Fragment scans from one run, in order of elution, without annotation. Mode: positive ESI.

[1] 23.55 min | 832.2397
149.0447 = 29;
221.0843 = 52;
225.0427 = 15;
281.0510 = 51;
285.0098 = 20;
299.0614 = 29;
341.0178 = 29;
355.0697 = 100;
359.0285 = 17;
415.0363 = 24

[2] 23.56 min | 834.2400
149.0447 = 52;
221.0843 = 69;
225.0430 = 22;
281.0510 = 64;
285.0101 = 22;
299.0612 = 27;
341.0181 = 28;
355.0696 = 100;
356.0699 = 48;
357.0677 = 69

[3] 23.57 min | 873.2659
291.2590 = 25;
443.9999 = 17;
634.7556 = 18;
788.7419 = 17;
796.8985 = 100;
797.8826 = 19;
813.7871 = 15;
841.7447 = 23;
854.8817 = 44;
856.1287 = 14

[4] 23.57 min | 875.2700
383.3705 = 28;
564.5870 = 27;
693.6747 = 74;
750.1329 = 26;
814.7612 = 52;
815.8452 = 52;
816.9688 = 100;
840.7955 = 47;
848.8777 = 34;
856.9072 = 74

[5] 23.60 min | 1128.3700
355.0379 = 44;
503.2341 = 54;
577.0336 = 49;
807.6513 = 27;
976.7143 = 26;
1036.6687 = 55;
1037.2970 = 90;
1075.9735 = 71;
1110.3630 = 100;
1111.1243 = 51

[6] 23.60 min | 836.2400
149.0448 = 36;
221.0842 = 49;
281.0501 = 34;
283.0478 = 38;
301.0590 = 27;
343.0144 = 24;
355.0695 = 49;
356.0700 = 39;
357.0677 = 100;
358.0693 = 34

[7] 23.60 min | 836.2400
282.0053 = 16;
283.0486 = 24;
355.0579 = 65;
356.0440 = 54;
357.0301 = 100;
358.0370 = 43;
359.0919 = 38;
505.1345 = 23;
507.1272 = 17;
819.0546 = 21

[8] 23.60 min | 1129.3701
342.1494 = 72;
429.2350 = 75;
580.1623 = 80;
787.4765 = 89;
803.6085 = 71;
824.6852 = 70;
1040.2461 = 82;
1043.0985 = 76;
1102.7084 = 100;
1114.0128 = 77

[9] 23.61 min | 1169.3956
484.1902 = 41;
791.7708 = 50;
813.8429 = 35;
823.6819 = 39;
849.5662 = 57;
1084.9846 = 57;
1085.7699 = 76;
1111.9760 = 100;
1134.8107 = 35;
1152.1763 = 73

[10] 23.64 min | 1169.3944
887.9921 = 29;
1084.7178 = 52;
1110.0476 = 49;
1110.8651 = 100;
1111.8519 = 48;
1128.7058 = 20;
1133.2457 = 23;
1137.8073 = 17;
1151.0697 = 27;
1152.0055 = 29

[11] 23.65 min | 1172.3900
764.6726 = 66;
765.7247 = 28;
769.7062 = 20;
823.7611 = 100;
824.6702 = 36;
920.6706 = 24;
1087.8065 = 33;
1114.2842 = 22;
1115.1938 = 23;
1154.8066 = 44

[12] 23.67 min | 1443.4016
355.1255 = 29;
356.2098 = 14;
428.9418 = 27;
430.0770 = 13;
503.0681 = 29;
505.1992 = 7;
1393.1443 = 7;
1407.1611 = 10;
1408.0558 = 15;
1409.1842 = 100

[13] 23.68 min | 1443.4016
341.0867 = 10;
355.0449 = 38;
356.3076 = 14;
429.1448 = 37;
430.1746 = 30;
503.1760 = 36;
504.1561 = 13;
1406.4232 = 24;
1407.4655 = 49;
1408.4609 = 100

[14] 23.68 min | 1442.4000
324.9436 = 16;
341.0834 = 19;
355.1469 = 67;
371.0345 = 10;
429.1273 = 80;
445.1275 = 13;
503.0701 = 61;
1405.5814 = 30;
1406.6067 = 79;
1407.3093 = 100

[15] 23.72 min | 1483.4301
1181.5508 = 6;
1226.8693 = 8;
1233.1234 = 7;
1242.1921 = 8;
1424.8690 = 7;
1430.2950 = 10;
1432.3739 = 6;
1448.4827 = 12;
1454.8768 = 9;
1483.4238 = 100

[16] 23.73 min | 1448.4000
121.1291 = 82;
128.0331 = 74;
183.1601 = 71;
438.9183 = 71;
475.2975 = 71;
551.2935 = 79;
675.6612 = 100;
775.2959 = 79;
1034.7637 = 83;
1050.6425 = 86

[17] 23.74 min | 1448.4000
355.3614 = 16;
356.2697 = 14;
433.0791 = 19;
1412.6940 = 100;
1413.3690 = 70

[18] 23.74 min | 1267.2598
890.2017 = 20;
1041.2206 = 33;
1129.2081 = 28;
1143.2963 = 41;
1161.2104 = 53;
1210.7792 = 16;
1216.5450 = 72;
1217.4154 = 75;
1233.2677 = 100;
1250.4601 = 35

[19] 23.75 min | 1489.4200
1121.1609 = 43;
1136.2231 = 51;
1341.3722 = 43;
1350.1367 = 71;
1400.2479 = 52;
1452.6904 = 52;
1455.8330 = 100;
1458.3850 = 48;
1472.1309 = 41;
1473.4142 = 70

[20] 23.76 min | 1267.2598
1040.0719 = 18;
1127.0779 = 25;
1128.1300 = 31;
1142.2708 = 29;
1160.3347 = 47;
1206.8594 = 21;
1209.7407 = 37;
1216.1414 = 100;
1231.6635 = 24;
1232.2653 = 53

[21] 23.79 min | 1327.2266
1154.8569 = 53;
1189.2073 = 99;
1221.0464 = 49;
1227.4127 = 48;
1268.3042 = 39;
1277.1924 = 96;
1283.8008 = 47;
1293.0139 = 93;
1297.8992 = 39;
1310.3468 = 100

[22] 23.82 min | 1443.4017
355.1643 = 43;
371.1929 = 16;
429.2505 = 62;
430.0392 = 25;
504.1305 = 19;
577.2062 = 15;
1337.0984 = 18;
1407.6066 = 16;
1408.3096 = 100;
1409.3182 = 87

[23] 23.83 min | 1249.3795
327.0477 = 15;
355.0848 = 20;
356.1758 = 21;
430.1238 = 18;
505.0757 = 20;
1086.9713 = 14;
1185.8710 = 30;
1187.2939 = 100;
1191.1729 = 19;
1215.4553 = 17

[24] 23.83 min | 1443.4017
341.0827 = 21;
342.0343 = 15;
355.0927 = 53;
356.1704 = 31;
429.1250 = 47;
1266.6650 = 19;
1300.8866 = 20;
1354.9187 = 36;
1407.4694 = 37;
1408.2792 = 100

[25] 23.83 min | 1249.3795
355.1326 = 29;
356.2958 = 23;
371.1143 = 26;
429.2192 = 100;
430.1317 = 26;
504.1717 = 20;
953.2657 = 21;
1185.5454 = 45;
1186.3628 = 50;
1191.3035 = 23

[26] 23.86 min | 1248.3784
341.1449 = 36;
355.1230 = 38;
429.0010 = 58;
503.1584 = 45;
1160.1777 = 73;
1184.8080 = 42;
1185.4390 = 100;
1187.9296 = 34;
1190.1160 = 58;
1191.0059 = 41

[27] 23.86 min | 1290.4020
899.4325 = 34;
1140.1184 = 33;
1183.7452 = 38;
1205.8529 = 100;
1206.8204 = 45;
1249.9875 = 66;
1260.4121 = 62;
1273.4161 = 68;
1274.0627 = 32;
1275.2190 = 58

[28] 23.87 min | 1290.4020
861.2858 = 37;
1003.1365 = 37;
1119.4562 = 59;
1171.1766 = 34;
1171.8141 = 65;
1205.9819 = 92;
1230.5186 = 33;
1233.1786 = 100;
1234.9324 = 43;
1260.6670 = 56

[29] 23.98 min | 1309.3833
343.0973 = 13;
355.1472 = 46;
429.1046 = 27;
430.1690 = 12;
431.0413 = 15;
503.1383 = 15;
1222.0179 = 20;
1259.9604 = 14;
1261.0991 = 100;
1275.3519 = 26

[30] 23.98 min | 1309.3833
355.1045 = 18;
356.2289 = 17;
429.1694 = 16;
503.1821 = 18;
1114.1041 = 14;
1146.9379 = 14;
1220.9639 = 100;
1259.4618 = 34;
1260.3135 = 76;
1274.4166 = 23

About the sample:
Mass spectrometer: LTQ Velos ETD
This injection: run type: pooled QC; method: LC-MS/MS lipidomics, positive mode
Dataset: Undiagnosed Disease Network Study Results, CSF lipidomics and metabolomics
